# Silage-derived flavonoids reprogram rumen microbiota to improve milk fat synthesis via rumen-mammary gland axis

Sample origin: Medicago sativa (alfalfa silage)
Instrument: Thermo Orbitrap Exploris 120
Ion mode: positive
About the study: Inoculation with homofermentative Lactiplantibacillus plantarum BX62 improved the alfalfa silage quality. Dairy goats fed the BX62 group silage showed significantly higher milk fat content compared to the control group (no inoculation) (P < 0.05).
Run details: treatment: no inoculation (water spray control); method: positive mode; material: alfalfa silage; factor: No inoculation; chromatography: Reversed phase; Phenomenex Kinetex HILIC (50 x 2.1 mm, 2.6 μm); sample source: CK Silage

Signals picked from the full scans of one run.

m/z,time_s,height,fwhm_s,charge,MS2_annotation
432.2804,155,1.0e8,3,1,
437.2358,155,7.5e7,3,1,
453.2099,155,3.6e7,3,1,
415.2540,155,2.4e7,3,1,
243.1339,155,1.8e7,8,1,C11H19N2O4+
128.1069,157,1.1e7,5,1,C7H14NO+
279.1703,157,5.1e7,5,1,H-Leu-Phe-OH; C15H22N2O3 [M+H]+
318.1812,157,2.3e7,4,1,
476.3068,158,7.2e7,3,1,
481.2621,158,5.2e7,3,1,
497.2362,158,2.5e7,3,1,
459.2803,158,1.8e7,3,1,C20H42O11 [M+H]+
360.1918,159,8.4e7,3,1,
204.1229,159,1.1e7,6,1,C9H18NO4+
80.0494,159,1.6e7,28,1,
520.3330,160,4.6e7,3,1,undecaethylene glycol; C22H46O12 [M+NH4]+
525.2883,160,3.3e7,3,1,
231.1127,160,2.2e7,4,-,
333.1669,160,2.1e7,7,1,
503.3065,160,1.1e7,3,1,
84.0806,160,5.5e7,1,-,C5H10N+
377.1457,160,3.3e7,3,1,Riboflavin; C17H20N4O6 [M+H]+
277.1046,160,2.9e7,3,1,
541.2624,160,1.5e7,3,1,
543.2413,161,3.3e7,3,1,C24H40NaO12+
274.0686,161,2.8e7,8,1,
206.0811,161,1.3e7,8,1,C11H12NO3+
252.0866,161,3.4e7,11,1,
538.2861,161,3.0e7,3,1,C24H44NO12+
564.3594,162,2.6e7,3,1,dodecaethylene glycol; C24H50O13 [M+NH4]+
569.3149,162,1.8e7,3,1,
399.2028,162,2.8e7,4,1,
86.0963,162,1.3e7,7,-,
84.0806,163,5.9e7,6,-,C5H10N+
174.1123,163,4.2e7,4,1,C8H16NO3+
196.0943,163,3.1e7,4,1,
409.1835,163,1.6e7,3,1,
189.1273,163,1.3e7,3,1,
232.1178,164,4.3e7,9,1,
86.0963,164,1.3e7,3,-,
608.3858,164,1.3e7,3,1,HO-PEG13-OH; C26H54O14 [M+NH4]+
254.0999,164,4.4e7,8,1,
302.1499,164,3.7e7,3,1,C16H20N3O3+
209.1535,164,3.7e7,4,1,C13H21O2+
595.1664,164,1.1e7,3,1,C27H31O15+
422.1957,165,7.9e7,5,1,
220.1695,165,1.7e7,5,1,
209.1172,167,1.4e7,4,1,
249.1098,167,1.8e7,4,1,
211.1440,167,1.3e7,3,1,
236.1506,168,4.9e7,3,1,
565.1558,168,2.9e7,3,1,C26H29O14+
227.1275,169,1.3e7,3,1,C12H19O4+
208.0968,169,1.1e7,4,1,
266.1023,171,2.3e7,5,1,
204.1230,171,4.9e7,5,1,C9H18NO4+
288.0843,171,1.7e7,5,1,
449.1081,171,5.9e7,3,1,
226.1050,171,3.7e7,5,1,C9H17NNaO4+
301.1259,171,1.1e7,3,1,
84.0806,172,6.2e7,2,-,C5H10N+
102.0912,172,1.4e7,9,1,C5H12NO+
84.0806,173,6.5e7,2,-,C5H10N+
535.1451,174,1.6e7,3,1,
801.3967,174,1.5e7,3,1,
399.1416,174,2.4e7,3,1,
352.1788,174,1.7e7,6,1,
207.1379,175,1.4e7,5,1,
197.1171,175,2.0e7,3,1,C11H17O3+
189.1273,175,1.7e7,3,1,
413.1208,176,2.4e7,4,1,
373.1282,176,1.3e7,4,1,
264.1263,176,2.2e7,3,1,C11H22NO4S+
238.1073,177,5.0e7,4,1,
291.0975,177,4.8e7,7,1,C14H15N2O5+
260.0892,177,2.3e7,4,1,
313.0795,177,2.1e7,7,1,
399.2025,178,1.8e8,3,1,
80.0494,178,1.6e7,35,-,
463.1236,178,3.0e7,3,1,C22H23O11+
266.1419,179,1.8e7,3,1,C11H24NO4S+
271.1515,179,5.9e7,3,1,
213.1484,179,1.8e7,3,1,
249.1695,179,1.7e7,3,1,
433.1130,180,1.4e7,3,1,
218.2112,180,2.3e8,3,1,
209.1534,180,8.1e7,5,1,C13H21O2+
366.2134,180,4.6e7,3,1,C17H28N5O4+
429.1519,180,2.5e7,3,1,
209.0808,180,1.4e7,3,1,
295.1878,182,2.6e7,7,1,
191.1429,182,2.3e7,5,1,C13H19O+
262.2375,182,9.5e7,4,1,
174.1850,182,2.5e7,4,1,
785.4016,182,1.3e7,4,1,
197.1171,183,5.7e7,3,1,Loliolide; C11H16O3 [M+H]+
306.2638,183,1.6e7,3,1,
380.1929,185,1.4e7,3,1,
364.1980,186,1.4e7,6,1,C17H26N5O4+
507.1136,186,2.5e7,3,1,
341.1384,186,1.2e7,5,1,C20H21O5+
327.1590,188,1.6e7,3,1,C20H23O4+
219.1015,188,2.9e7,3,1,
385.2199,189,2.2e7,6,1,
309.2061,189,1.2e7,6,1,
195.1378,189,1.3e7,3,1,C12H19O2+
248.1314,190,4.3e7,3,1,C11H22NO3S+
253.1418,190,2.3e7,5,1,
331.1540,190,1.6e7,3,1,
334.2376,190,1.3e7,5,1,
84.0806,191,8.5e7,2,-,C5H10N+
311.1464,191,8.0e7,3,1,
289.1645,191,2.0e7,3,1,
327.1205,191,1.3e7,3,1,
364.1979,192,3.1e7,3,1,
295.1878,192,2.1e7,3,1,
237.1848,192,1.3e7,3,1,C15H25O2+
336.1838,193,5.2e7,3,1,C15H30NO5S+
295.1516,194,1.8e7,4,1,
593.1505,195,3.0e7,3,1,
250.1470,195,4.5e7,3,1,C11H24NO3S+
387.1439,195,1.3e7,4,1,
607.2156,195,1.2e7,3,1,
616.2657,197,1.9e7,4,1,
213.1484,197,2.0e7,3,1,C12H21O3+
253.1410,197,1.5e7,3,1,
350.2185,198,5.2e7,3,1,C17H28N5O3+
255.1566,198,4.7e7,3,1,
215.1640,198,3.2e7,3,1,C12H23O3+
197.1534,198,1.7e7,3,1,
233.1745,198,1.4e7,3,1,
179.1428,198,1.3e7,3,1,
267.1201,199,4.1e7,3,1,
348.0900,199,1.3e7,3,1,
345.1695,199,1.7e7,3,1,C20H25O5+
315.0862,201,2.5e7,3,1,
448.3062,201,1.1e7,4,1,
84.0806,202,9.9e7,12,-,C5H10N+
600.2703,202,7.7e7,3,1,
367.2090,202,5.7e7,15,1,C18H32NaO6+
309.2058,202,2.3e7,15,-,
277.1773,202,1.7e7,3,1,
209.1534,203,3.0e7,3,1,C13H21O2+
285.0756,203,2.3e7,4,1,
246.2426,205,1.7e8,3,1,C14H32NO2+
255.0650,205,7.2e7,3,1,
290.2688,205,7.1e7,4,1,
334.2951,205,1.2e7,4,1,
317.0653,205,1.6e8,3,1,
84.0806,205,1.1e8,3,-,C5H10N+
249.1096,206,3.0e7,3,1,
369.2248,206,3.0e7,5,1,
80.0494,206,1.5e7,13,-,
227.1277,206,1.3e7,3,1,C12H19O4+
347.2427,206,1.2e7,5,1,C18H35O6+
584.2754,206,6.6e7,3,1,
193.1585,206,3.0e7,3,1,C13H21O+
175.1479,206,1.8e7,4,1,C13H19+
211.1691,207,6.5e7,3,1,C13H23O2+
202.2164,207,1.9e7,4,1,
191.1429,207,2.8e7,5,1,C13H19O+
287.0548,209,2.4e8,2,1,
102.0912,209,1.7e7,2,1,C5H12NO+
527.1549,209,1.2e7,2,1,
229.1433,210,5.4e7,3,1,
211.1327,210,1.9e7,3,1,C12H19O3+
251.1252,210,1.2e8,3,1,
267.0992,210,1.8e7,3,1,
271.1902,210,1.3e7,3,1,C15H27O4+
331.0807,211,1.2e9,4,1,
365.1932,211,1.8e7,5,1,
299.1828,211,1.2e7,3,1,
84.0806,212,1.0e8,2,-,C5H10N+
385.2925,213,1.4e7,5,1,
279.1929,214,7.8e7,3,1,
221.1898,214,2.5e7,3,1,
203.1792,214,1.2e7,3,1,C15H23+
383.2766,215,2.7e7,11,1,
301.0702,215,7.4e8,3,1,
381.2609,215,1.7e7,4,1,
363.2503,218,2.1e7,4,1,
277.1771,218,4.9e7,3,1,
272.2216,218,1.5e7,3,1,
271.0596,218,8.0e8,3,1,
84.0807,219,1.3e8,2,-,C5H10N+
298.1435,219,3.2e7,3,1,C18H20NO3+
349.1983,219,2.7e7,5,1,
287.0547,219,1.0e8,4,1,
324.1958,220,1.1e7,3,-,
181.1221,220,8.2e7,2,1,
102.0911,220,2.0e7,2,-,C5H12NO+
313.0705,220,1.5e7,2,1,
332.2793,220,1.3e7,4,1,
314.2688,220,1.1e7,3,1,
84.0806,221,1.3e8,4,-,C5H10N+
299.0911,222,2.7e7,3,1,C17H15O5+
362.3262,222,7.2e7,3,1,
959.5207,222,1.6e7,3,1,
274.2737,223,9.1e8,4,1,
318.2999,223,4.1e8,3,1,
